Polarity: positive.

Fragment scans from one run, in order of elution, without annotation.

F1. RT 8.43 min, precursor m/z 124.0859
83.0585/53;114.9669/16;124.0870/999

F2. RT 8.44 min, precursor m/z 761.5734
117.0889/19;124.9974/20;151.1131/17;157.1236/26;171.0151/16;184.0722/233;186.0703/16;200.1231/37;247.2046/18;251.2083/16;282.2736/25;294.0574/16;308.3000/22;368.3254/17;419.2649/39;421.3269/16;423.3574/17;425.2963/21;443.3291/21;449.3802/16;498.1483/17;506.3253/17;533.3365/19;544.3706/18;603.4238/22;720.9352/18;725.4473/21;757.5106/31;757.5568/27;758.4736/27;758.5192/20;758.5663/26;758.9686/25;759.5458/116;759.6573/37;761.5760/999

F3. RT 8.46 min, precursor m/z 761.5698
99.0802/20;109.0680/23;175.1008/28;175.1304/22;184.0727/251;195.7787/22;204.1557/20;229.1181/17;229.1508/17;233.1641/22;255.9585/17;291.1879/20;307.1632/18;326.2970/19;354.3296/17;359.1987/17;425.2202/19;451.3030/19;453.3115/26;506.2370/20;574.3290/24;591.3727/21;618.5947/18;707.8495/19;717.9608/17;742.6236/18;747.8532/21;756.0219/22;757.5135/33;757.8258/18;757.9783/23;758.5444/43;758.9572/20;759.5535/104;759.6303/52;761.5696/999

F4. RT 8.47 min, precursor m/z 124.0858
107.0599/48;114.9685/25;115.9634/12;119.9521/19;121.9663/19;124.0863/999

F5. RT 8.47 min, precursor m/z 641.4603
89.0602/20;108.0838/15;115.0712/26;196.1372/12;219.1386/17;229.2095/14;233.1720/21;237.9920/11;249.1339/15;253.1540/13;261.1465/13;267.2605/12;268.2880/14;282.2680/15;283.2777/19;319.1748/12;329.2215/14;368.3313/13;393.2405/13;409.2120/12;422.2771/30;424.3731/15;434.7979/15;470.3665/12;471.3841/17;501.1537/13;581.9785/13;601.2382/13;621.5506/15;628.8750/16;638.4279/47;638.4985/21;639.4088/24;639.4853/42;639.9235/18;641.4601/999

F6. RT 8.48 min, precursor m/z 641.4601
117.0900/17;171.1062/14;195.1066/10;195.1427/14;201.1355/15;215.1443/19;254.1322/10;272.1831/14;274.1906/12;293.2040/11;296.1495/10;313.2028/11;316.2022/16;325.2116/18;339.3315/14;434.3321/11;447.2551/11;471.3231/11;479.3864/12;496.3513/11;508.4148/10;598.0428/15;605.8994/10;625.5117/10;638.4252/14;638.4631/16;638.5043/40;638.5596/16;639.4709/53;639.5255/36;641.4586/999

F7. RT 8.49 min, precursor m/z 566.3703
97.1007/111;101.0943/67;125.1021/69;133.0976/168;145.0993/131;161.0867/74;189.1351/72;196.8650/79;254.1375/64;277.1807/192;283.0430/69;310.3067/67;327.3054/81;366.2376/67;375.2345/72;386.3955/72;399.3412/113;411.3589/104;415.3249/64;421.3392/81;423.3593/72;433.2442/84;435.2980/67;435.7289/94;453.8479/76;493.2904/62;563.3646/109;563.4366/109;563.8869/72;564.3910/89;564.4288/109;566.3738/999

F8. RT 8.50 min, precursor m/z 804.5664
101.0951/112;117.0905/393;124.9980/119;157.1227/90;175.1368/126;184.0724/999;185.0864/82;186.1213/216;187.1268/91;209.1337/80;215.1571/165;233.1755/97;235.9059/77;244.1660/328;264.1911/80;273.1890/132;291.2175/93;293.2116/90;302.2068/230;311.2973/73;331.1969/80;447.2971/188;505.3392/166;563.3864/196;622.4132/145;677.4468/75;679.4624/123;722.4765/93;737.5084/146;800.6257/84;800.6907/84;801.5571/163;801.6097/159;801.6642/77;802.5474/101;802.6024/234

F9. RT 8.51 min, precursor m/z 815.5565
124.9979/52;184.0723/999;185.0763/69;813.6843/230;815.5618/174

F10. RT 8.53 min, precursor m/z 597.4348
117.0903/28;130.0947/15;147.1182/30;157.1234/20;170.1145/17;188.1239/15;195.8014/14;243.1586/17;267.1553/21;280.2621/36;282.2780/32;283.2804/19;293.2057/15;310.3173/15;327.2765/14;334.2881/21;339.2969/23;368.3253/18;380.2488/17;405.2374/18;407.3677/26;412.3388/15;427.3350/16;466.3973/14;481.2599/17;538.5842/14;561.5241/17;567.6420/15;580.5370/18;587.4035/15;594.4847/38;595.3109/36;595.4522/66;595.5037/19;595.5433/33;597.4340/999

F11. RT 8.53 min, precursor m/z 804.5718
99.0862/159;101.0946/136;117.0912/139;159.1391/145;175.1281/253;184.0710/999;186.1231/362;214.1355/170;215.1432/320;233.1767/161;243.1547/178;244.1647/576;273.1874/142;274.1886/145;302.2011/203;331.2253/379;387.2357/153;389.2512/248;447.2946/340;487.3229/136;505.3329/403;561.3420/142;563.3832/270;619.3902/145;621.4044/186;679.4636/198;680.4620/150;737.4999/195;738.4987/192;795.5473/184;800.6713/153;801.5363/337;801.6683/150;802.5416/273;802.6282/273;804.5760/159

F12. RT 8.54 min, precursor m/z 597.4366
87.0447/16;91.0579/22;108.0854/19;130.0937/21;157.1205/29;170.1139/40;194.0023/20;197.1871/16;217.0604/23;238.0998/18;239.2412/21;273.1904/21;279.1301/18;282.2747/44;283.1623/22;296.2497/16;298.8694/18;306.1490/23;310.3080/20;317.1726/34;343.3323/41;363.3454/25;425.3771/19;539.3232/21;563.3792/23;569.3793/20;579.4628/20;579.5452/72;593.8945/17;594.5584/18;595.3085/32;595.4047/20;595.4363/33;595.5374/21;595.7701/18;597.4341/999

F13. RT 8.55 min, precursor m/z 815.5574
124.9976/50;184.0724/999;185.0742/60;813.6833/247;815.5588/108

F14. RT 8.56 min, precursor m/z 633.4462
111.0746/25;123.1169/22;149.1343/42;156.0788/23;185.1094/38;186.1335/22;195.1125/22;199.1066/26;209.1799/19;211.0940/160;228.1352/20;243.1731/36;289.1513/23;311.2859/32;312.2947/22;363.2643/22;368.3210/23;369.3315/44;421.3379/21;423.3546/32;445.3455/69;463.3518/45;494.8014/26;544.8870/20;587.2520/24;594.3595/23;628.3951/20;629.4344/21;629.7509/41;630.4658/80;630.6149/30;631.4592/81;631.5320/23;631.6276/46;631.8472/33;633.4506/999

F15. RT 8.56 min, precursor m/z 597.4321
81.0280/26;123.0378/42;163.1235/39;169.0715/44;170.1170/49;191.1716/35;209.1369/30;209.1952/34;222.1490/31;227.2225/27;233.1823/31;241.1513/34;255.1641/48;282.2802/57;310.3082/36;311.1936/31;317.1751/96;339.2973/51;343.3372/42;344.3418/41;354.3321/28;361.1875/31;393.3383/37;407.3360/26;410.3364/27;529.3704/26;562.6609/32;576.6675/28;589.4106/35;593.1358/26;593.4039/26;595.1376/47;595.4064/52;595.4626/47;595.5444/43;597.4374/999

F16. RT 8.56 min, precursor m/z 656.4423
87.0465/102;99.0777/72;131.0818/67;133.0741/82;137.0975/65;141.1586/127;166.1299/107;175.1381/115;191.1264/72;201.1313/107;214.7988/102;241.8040/72;243.1533/85;282.2752/85;320.6605/92;380.3675/75;401.2215/170;420.7646/77;449.2638/72;451.3682/70;475.3035/67;482.3029/95;523.3674/90;599.9636/62;631.4760/75;634.6166/77;643.3762/100;652.9283/72;653.4404/215;653.4954/125;653.9583/72;654.4205/75;654.4711/152;654.5469/192;654.7079/80;656.4374/999

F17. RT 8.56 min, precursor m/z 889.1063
115.0728/87;149.0944/47;166.1263/100;184.0723/80;229.1089/60;253.1336/47;255.1564/54;255.2128/62;262.0476/63;292.2229/62;307.1175/58;309.1261/53;344.3551/45;433.2790/45;475.2632/47;506.4405/58;573.3732/62;580.4091/53;599.4150/56;605.5502/47;721.3000/63;793.6131/45;816.9226/51;844.5740/47;871.5922/53;884.5083/62;885.4681/51;885.6456/56;886.1364/109;886.5345/74;886.6325/114;886.9718/58;887.1185/94;887.5548/45;887.5985/111;889.1050/999

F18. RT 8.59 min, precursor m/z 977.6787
99.0783/24;133.0844/25;149.0961/48;165.0950/23;175.1357/39;184.0664/34;217.1033/29;227.1954/24;230.1523/25;239.0512/30;356.9513/25;359.1933/23;389.2531/27;428.0999/26;447.2153/35;502.2285/23;505.3630/25;517.3807/38;530.4161/24;538.3484/27;582.4585/29;622.4319/32;643.0532/35;651.3857/25;679.2766/30;696.4482/30;759.5939/30;777.5082/53;949.1038/25;973.6713/36;974.7155/44;975.5493/29;975.6819/50;975.7359/25;975.8151/23;977.6768/999

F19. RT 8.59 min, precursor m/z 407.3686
81.0677/44;83.0852/40;86.0904/69;95.0592/44;95.0861/172;111.1183/40;121.0983/120;123.1189/45;125.0006/66;133.0989/67;135.1130/56;147.1183/96;149.1271/44;161.1268/77;163.1475/83;182.0697/40;184.0729/999;185.0759/96;185.1269/77;203.1749/199;204.1844/76;217.1935/110;264.2183/62;264.2670/436;265.2680/182;266.2779/40;322.0674/44;342.2851/49;363.8008/42;370.8149/47;389.3345/69;398.1889/51;398.3309/104;398.8470/64;399.3437/61;407.3674/462

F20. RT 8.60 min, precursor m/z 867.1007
79.0609/32;115.0767/76;146.9799/37;153.0887/31;159.1151/33;161.1152/53;184.0719/50;195.0945/38;218.8622/34;233.1696/85;244.1676/35;247.1095/41;257.1605/31;268.0002/34;291.2115/43;313.1924/28;316.2984/30;342.9055/32;360.2403/31;393.3715/47;435.2448/28;463.9803/45;557.4294/38;657.4520/54;678.4797/31;723.4719/39;828.6172/38;860.4939/34;863.6541/80;864.1104/80;864.4503/30;864.5455/60;864.6027/43;864.6584/48;865.5856/89;867.0960/999

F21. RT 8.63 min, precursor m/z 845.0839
87.0425/39;99.0773/74;101.0618/36;108.0826/37;115.0727/50;117.0887/128;139.0814/43;157.1208/142;163.1051/36;173.0761/37;175.1325/117;184.0734/228;185.0681/45;185.0849/58;233.1642/50;262.1972/60;273.1888/92;338.1124/37;367.1774/39;438.3007/36;447.2966/44;488.7984/38;502.3131/34;619.6887/42;679.4685/37;715.5628/52;808.0268/34;835.5333/36;841.5487/44;841.6437/101;842.0745/43;842.6180/157;843.0475/70;843.1254/53;843.5760/217;845.0843/999

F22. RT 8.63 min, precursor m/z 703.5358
85.1149/83;115.0671/68;117.0891/106;155.0509/76;159.1187/68;175.1007/73;191.1727/66;205.1702/96;230.1028/73;233.1705/68;241.1049/78;282.2891/68;317.0894/103;320.2481/78;323.2280/66;369.2864/73;371.1429/66;371.2601/81;392.2732/68;393.2058/73;449.2760/88;469.3098/76;474.2942/66;475.3021/101;526.3409/88;540.3806/71;553.3189/73;645.2336/98;691.3952/71;700.4866/204;700.5359/154;701.3388/68;701.4282/73;701.5065/469;701.5515/265;703.5289/999

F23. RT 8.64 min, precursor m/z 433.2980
83.0841/41;137.0046/39;164.9853/170;165.9844/39;178.9998/305;180.0009/51;180.9773/84;181.9868/64;194.9944/292;195.9942/62;196.9749/57;197.0106/181;198.9870/57;199.0200/48;199.9937/62;210.9910/106;212.9639/60;213.0036/67;214.0104/41;214.9875/80;221.0104/39;229.0010/110;248.2282/39;249.0811/48;250.0628/42;256.0055/65;265.0748/55;267.0930/41;281.0998/51;283.0812/54;317.0658/44;351.2066/42;374.8412/42;404.3348/42;425.8112/113;433.2985/999

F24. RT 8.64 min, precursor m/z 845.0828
79.0522/22;117.0915/74;126.0988/19;133.0840/32;168.1220/26;175.1257/30;184.0732/116;186.1223/27;215.1483/37;233.1740/20;244.1691/19;262.2126/20;373.2139/22;376.2403/20;389.2434/32;430.2832/19;449.3036/21;505.3375/38;587.3612/22;733.5531/21;737.4977/22;796.5448/25;828.6041/24;833.8205/19;835.1235/22;835.7186/36;841.5486/42;841.5877/51;841.6495/26;842.1016/53;842.1492/27;842.4302/24;842.6035/158;843.0556/31;843.0994/56;845.0829/999

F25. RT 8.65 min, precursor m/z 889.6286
99.1031/15;143.0811/13;165.0513/16;169.0903/14;184.0667/22;187.0938/14;191.1068/17;203.8787/13;227.1978/13;228.2070/17;255.2309/13;267.1324/14;283.9955/15;324.7249/16;331.2278/17;353.2113/13;408.3151/16;447.3420/14;451.2606/15;455.3730/13;489.2576/14;536.4041/14;627.5690/14;697.5411/15;722.4774/14;803.5789/15;834.9065/15;835.6553/15;854.0119/14;885.6730/46;886.6052/30;886.6689/38;887.0985/19;887.6103/59;887.6734/31;889.6229/999

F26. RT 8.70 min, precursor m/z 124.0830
81.0724/10;83.0603/23;84.0551/10;107.0592/10;115.9673/12;124.0862/999

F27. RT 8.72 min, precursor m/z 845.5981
117.0904/12;138.9030/12;169.1206/12;184.0703/36;186.1260/14;227.1993/29;318.2185/14;319.1959/12;325.2793/14;386.2440/14;433.0457/12;447.3726/15;448.2579/15;482.3498/12;495.1291/18;531.3833/14;537.3400/14;619.4243/12;621.4480/12;635.8758/17;657.4427/12;668.4106/15;675.4409/12;719.9751/12;759.2599/12;790.5441/26;841.6389/14;842.1193/30;842.3849/14;842.5875/47;842.6464/28;842.6851/30;843.1201/27;843.5884/118;844.0758/74;845.5936/999

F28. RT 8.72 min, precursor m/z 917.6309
117.0996/85;247.9332/87;250.9165/46;254.9918/46;273.1894/57;284.0005/225;299.9582/44;303.1197/44;319.9372/80;321.9306/60;326.7324/59;337.1012/49;448.2602/49;462.2155/54;545.9579/44;549.3392/64;621.4169/65;633.4308/52;636.9512/52;677.9710/178;688.4258/59;746.0346/52;789.9935/93;833.5108/64;837.5630/67;837.9988/55;854.0691/57;858.5504/51;880.3401/49;913.6194/55;914.6185/144;914.6780/72;915.1101/72;915.1551/121;915.6428/168;917.6298/999

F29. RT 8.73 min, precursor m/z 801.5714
86.0981/15;89.0604/16;101.0607/16;111.0411/16;125.0014/16;175.0851/17;184.0731/320;191.1361/17;205.0843/15;319.1585/16;519.4340/14;520.3950/16;529.3286/16;560.9355/19;617.3922/19;635.4779/16;653.4045/19;677.6414/14;745.1240/18;758.3098/17;762.9814/16;765.3503/23;767.1929/15;781.7695/15;797.4173/19;797.5623/38;797.6184/43;797.7376/16;798.5410/33;798.6501/15;799.0632/17;799.5286/64;799.6671/80;799.7325/31;801.5701/999

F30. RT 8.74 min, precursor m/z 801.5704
87.0479/6;137.1045/8;184.0724/114;185.0699/8;193.1469/6;227.1281/6;227.2021/15;228.1369/6;321.7091/7;355.7334/8;386.3006/6;395.1561/6;488.4140/6;519.2783/6;564.0982/6;602.3959/9;605.4331/8;616.4319/6;621.8555/6;626.4507/6;635.4658/6;637.3781/6;660.6099/9;683.7960/6;755.3340/7;760.3378/14;767.6319/6;797.5630/9;798.6063/20;798.6918/9;799.1986/7;799.4285/6;799.5354/20;799.6106/12;799.6674/26;801.5691/999

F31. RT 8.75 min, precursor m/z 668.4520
79.0527/70;111.1216/92;117.9581/81;127.1099/73;163.1491/67;172.9922/81;175.1278/73;189.1163/67;195.1438/73;197.0118/97;215.0892/78;215.1437/89;235.1458/67;242.1428/78;292.9226/86;321.2358/97;357.3145/67;364.2924/78;375.2268/75;397.2318/97;428.3125/81;431.2609/86;533.3577/73;545.4758/67;593.4393/78;611.2441/89;626.9098/70;653.4249/92;663.2650/67;664.4740/110;664.7626/86;665.4324/97;665.4865/110;666.5009/186;666.8121/86;668.4471/999

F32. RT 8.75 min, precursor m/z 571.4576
89.0596/442;109.0662/360;118.9731/344;123.0408/360;139.1059/393;203.1435/475;229.1083/360;233.1720/410;248.1629/344;255.9640/524;265.0202/328;283.2753/360;315.1544/410;317.9943/393;363.1480/475;364.9809/344;369.2482/442;375.1797/475;384.1404/410;384.3469/459;385.1764/475;438.2509/377;449.4231/344;452.8103/344;455.1133/459;470.9965/360;487.8275/410;515.7816/360;552.9922/492;568.5825/508;568.8819/475;569.4459/999;569.5291/410

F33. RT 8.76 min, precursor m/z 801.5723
123.0378/14;150.0907/15;174.0047/17;184.0733/230;185.0717/20;202.1660/13;215.1286/16;227.1979/22;237.1754/17;250.1140/15;346.2097/14;379.2914/16;383.2198/17;446.2826/22;492.3227/22;515.2477/14;517.2885/14;561.3486/21;573.2488/15;602.4424/24;635.4653/32;636.4670/22;704.8775/15;710.3397/15;729.0178/14;761.4918/14;771.1495/15;773.6511/17;784.8554/17;797.6285/25;798.5234/30;798.5608/39;798.9860/17;799.5627/45;799.6518/29;801.5701/999

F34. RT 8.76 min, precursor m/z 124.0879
83.0609/43;84.0596/9;90.9464/18;96.0791/11;100.9504/9;115.9588/11;124.0853/999

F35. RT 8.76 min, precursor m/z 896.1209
117.0917/56;141.1626/42;150.0940/47;175.1352/111;176.0377/42;183.1003/40;190.0998/52;234.1804/52;277.6935/40;291.2132/76;311.7363/58;312.9212/58;341.1196/55;348.1421/44;357.9062/45;360.2455/48;389.0531/55;434.8044/44;476.3553/50;533.8109/47;570.4059/45;583.0117/42;663.4764/40;668.4316/53;698.4775/64;767.4466/53;878.1575/44;893.0559/47;893.1257/71;893.4918/42;893.6060/131;893.6342/127;893.7198/48;894.1120/66;894.6101/218;896.1199/999

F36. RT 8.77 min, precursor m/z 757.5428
100.1235/18;125.0165/18;145.0935/20;157.0243/21;157.0964/15;160.1177/20;163.0741/17;166.1292/26;184.0747/75;190.1136/15;211.1394/15;227.1991/25;228.8776/16;265.2527/16;279.2007/17;369.1141/22;501.2801/15;534.8529/28;554.3903/27;557.3652/21;558.3718/25;617.6060/23;626.9144/16;635.4135/19;654.4289/16;664.4403/18;681.3713/20;698.0989/21;730.7606/16;753.6008/26;754.5616/22;755.1694/18;755.4999/25;755.5706/35;755.6268/23;757.5450/999

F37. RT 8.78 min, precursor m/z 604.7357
108.0878/112;124.9787/98;151.1010/101;175.1272/108;179.0023/91;181.1243/119;185.1548/105;206.1136/108;215.1420/196;218.8942/119;224.1727/105;233.1367/143;234.8317/98;239.1742/105;247.1421/126;293.1708/101;308.3014/94;310.3224/91;331.2304/105;347.1740/112;369.3232/140;389.2734/101;491.2644/115;501.3413/101;547.3813/98;563.9457/101;567.3715/101;601.4493/220;602.4627/133;602.5166/178;604.7381/999

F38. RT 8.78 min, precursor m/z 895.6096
127.1467/40;137.1318/42;153.0935/50;175.1363/50;185.0976/45;189.1637/42;197.1089/47;217.0980/39;231.1577/39;263.0871/45;281.2077/39;283.1134/50;294.0462/40;309.2158/44;319.1866/49;374.2516/45;377.7218/52;380.7631/45;454.2612/49;479.3982/42;481.0182/42;492.2258/62;505.3260/40;538.3743/45;815.9171/52;819.2700/40;858.2142/40;873.4391/45;875.5897/47;885.1905/57;891.5851/59;892.6426/67;893.5447/44;893.6390/188;893.7418/67;895.6154/999

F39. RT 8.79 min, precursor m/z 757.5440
101.0963/8;111.0459/6;123.0697/6;135.1033/7;184.0747/15;206.1337/7;215.1742/7;227.1988/8;233.1752/12;263.1157/8;268.2729/8;274.1641/6;283.1367/7;355.1795/7;382.2836/8;457.2984/8;507.2399/7;526.8213/6;541.3636/8;548.6484/7;563.8533/7;574.3815/7;590.8439/6;595.3389/7;615.3812/6;693.7539/7;699.9579/7;735.8838/8;737.4711/9;753.5333/9;753.6021/10;754.5137/16;755.4155/9;755.5360/12;755.5928/19;757.5420/999

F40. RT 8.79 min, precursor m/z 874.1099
81.0710/57;96.0832/47;101.0970/51;108.0826/56;115.0754/45;117.0878/83;146.1104/49;175.1347/84;177.1457/47;191.0319/44;204.1494/99;233.1763/123;255.1931/72;291.2219/49;305.2122/42;313.7343/52;333.2102/52;360.2478/54;400.7983/61;488.4886/42;563.3654/42;575.4233/64;771.8223/44;778.7427/44;795.5410/42;813.4526/51;838.5573/66;853.6845/42;864.0988/51;869.6111/44;871.1408/47;871.5460/110;871.6134/229;872.2469/57;872.6016/281;874.1055/999
